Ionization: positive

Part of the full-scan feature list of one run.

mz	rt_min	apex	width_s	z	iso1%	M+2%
366.322	15.57	8.1e1	14	-	-	-
648.643	15.57	7.4e1	8	-	-	-
650.656	15.57	6.7e1	6	-	-	-
644.607	15.57	5.8e1	3	-	-	-
451.393	15.57	5.6e1	4	-	-	-
633.612	15.57	4.7e1	5	-	-	-
588.544	15.58	1.0e2	4	-	-	-
610.605	15.58	7.9e1	5	-	-	-
463.398	15.58	7.4e1	10	-	-	-
662.650	15.58	6.3e1	18	-	-	-
408.369	15.58	5.9e1	4	-	-	-
435.371	15.58	5.8e1	6	-	-	-
411.352	15.58	5.8e1	6	-	-	-
457.341	15.58	5.1e1	9	-	-	-
700.544	15.58	3.9e1	3	-	-	-
618.591	15.58	9.7e1	16	-	-	-
634.619	15.58	7.9e1	5	-	-	-
456.447	15.58	5.4e1	9	-	-	-
617.580	15.58	4.8e1	4	-	-	-
282.281	15.58	4.5e1	5	-	-	-
678.250	15.58	4.3e1	7	-	-	-
291.254	15.58	4.2e1	3	-	-	-
533.366	15.58	3.9e1	20	-	-	-
647.625	15.58	3.9e1	12	-	-	-
600.506	15.59	1.2e2	7	-	-	-
540.551	15.59	8.8e1	4	-	-	-
511.506	15.59	8.4e1	7	-	-	-
380.331	15.59	6.1e1	2	-	-	-
145.959	15.59	5.3e1	20	-	-	-
581.585	15.59	4.8e1	8	-	-	-
363.277	15.59	4.3e1	5	-	-	-
291.251	15.59	3.8e1	7	-	-	-
744.583	15.59	3.8e1	5	-	-	-
556.460	15.60	1.1e2	18	-	-	-
594.592	15.60	1.1e2	28	-	-	-
563.534	15.60	8.5e1	6	-	-	-
470.470	15.60	7.4e1	9	-	-	-
513.419	15.60	6.9e1	7	-	-	-
439.389	15.60	6.3e1	12	-	-	-
664.659	15.60	6.1e1	4	-	-	-
541.546	15.60	5.2e1	9	-	-	-
904.704	15.60	4.5e1	5	-	-	-
407.336	15.60	4.2e1	3	-	-	-
420.350	15.60	3.7e1	7	-	-	-
102.088	15.60	3.7e1	3	-	-	-
498.504	15.61	1.0e2	13	1	34	-
504.450	15.61	9.4e1	18	-	-	-
422.369	15.61	8.6e1	15	-	-	-
491.433	15.61	7.0e1	16	-	-	-
656.618	15.61	4.5e1	4	-	-	-
623.637	15.61	3.9e1	5	-	-	-
526.432	15.62	1.2e2	32	-	-	-
580.578	15.62	1.2e2	11	-	-	-
532.480	15.62	1.2e2	5	-	-	-
445.328	15.62	1.0e2	28	-	-	-
525.516	15.62	9.2e1	15	-	-	-
530.458	15.62	9.1e1	6	-	-	-
622.624	15.62	8.3e1	12	-	-	-
487.380	15.62	7.7e1	14	-	-	-
245.881	15.62	5.8e1	25	-	-	-
419.333	15.62	4.8e1	2	-	-	-
485.490	15.62	4.3e1	9	-	-	-
453.796	15.62	3.7e1	4	-	-	-
509.484	15.63	1.1e2	19	-	-	-
505.449	15.63	7.8e1	27	-	-	-
490.431	15.63	7.1e1	5	-	-	-
334.307	15.63	6.0e1	4	-	-	-
624.649	15.63	5.5e1	4	-	-	-
399.308	15.63	5.4e1	4	-	-	-
512.515	15.64	1.2e2	24	-	-	-
465.415	15.64	7.6e1	5	-	-	-
589.540	15.64	7.1e1	5	-	-	-
585.499	15.64	6.8e1	3	-	-	-
616.480	15.64	6.7e1	4	-	-	-
443.337	15.64	6.6e1	17	-	-	-
545.478	15.64	6.6e1	8	-	-	-
453.406	15.64	6.5e1	4	-	-	-
630.595	15.64	6.1e1	7	-	-	-
474.395	15.64	5.4e1	4	-	-	-
623.527	15.64	4.6e1	6	-	-	-
671.597	15.64	3.9e1	5	-	-	-
480.448	15.64	1.2e2	9	-	-	-
632.610	15.64	8.9e1	25	-	-	-
477.418	15.64	7.3e1	10	-	-	-
527.432	15.64	7.3e1	24	-	-	-
415.295	15.64	5.3e1	5	-	-	-
660.503	15.64	4.6e1	3	-	-	-
286.907	15.64	4.4e1	8	-	-	-
466.421	15.65	1.1e2	4	-	-	-
452.410	15.65	1.0e2	6	-	-	-
571.475	15.65	9.3e1	17	-	-	-
568.571	15.65	8.7e1	6	1	36	-
477.407	15.65	8.4e1	5	-	-	-
579.556	15.65	8.1e1	4	-	-	-
545.469	15.65	7.3e1	5	-	-	-
540.436	15.65	7.3e1	8	-	-	-
149.024	15.65	5.7e1	74	-	-	-
394.343	15.65	5.4e1	4	-	-	-
488.417	15.65	5.2e1	5	-	-	-
604.578	15.66	1.1e2	21	1	57	-
